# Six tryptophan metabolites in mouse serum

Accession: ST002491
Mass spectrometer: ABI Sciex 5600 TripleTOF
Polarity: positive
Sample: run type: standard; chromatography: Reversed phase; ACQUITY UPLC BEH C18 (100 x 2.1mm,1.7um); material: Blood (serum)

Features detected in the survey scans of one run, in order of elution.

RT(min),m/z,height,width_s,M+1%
18.09,87.9354,2.4e2,21,-
18.13,446.2677,9.9e2,44,-
18.13,400.7717,6.8e2,13,-
18.13,814.0559,6.1e2,23,-
18.13,90.5063,3.4e2,28,-
18.22,393.3275,9.4e2,16,-
18.22,338.1735,7.6e2,31,-
18.22,335.1226,5.4e2,34,-
18.26,441.2078,1.0e3,13,-
18.26,822.0650,6.4e2,18,-
18.30,540.4417,7.6e2,21,-
18.35,126.9599,7.9e2,18,-
18.35,100.9564,3.6e2,23,-
18.39,407.7577,8.7e2,28,-
18.39,128.1062,4.1e2,18,-
18.43,774.6443,5.5e2,21,-
18.43,182.9631,5.3e2,10,-
18.43,85.9408,4.1e2,10,-
18.48,792.5892,8.3e2,23,-
18.48,384.2513,4.8e2,52,-
18.48,78.9976,4.2e2,28,-
18.52,420.2636,8.0e2,28,-
18.52,405.7886,7.0e2,31,-
18.52,226.1796,4.9e2,101,-
18.56,496.4220,1.0e3,21,-
18.56,825.5508,9.3e2,26,-
18.56,371.3139,8.9e2,21,-
18.56,810.6663,7.0e2,21,-
18.56,184.9866,5.4e2,16,-
18.61,143.9587,9.7e2,16,-
18.61,817.0660,8.4e2,26,-
18.61,320.1660,3.5e2,8,-
18.61,53.0134,2.1e2,13,-
18.65,820.5785,9.8e2,28,-
18.65,391.3355,9.5e2,28,-
18.65,115.9628,4.9e2,16,-
18.65,145.9530,3.9e2,28,-
18.69,309.1288,7.5e2,34,-
18.69,150.1279,4.1e2,23,-
18.69,117.9605,1.5e2,18,-
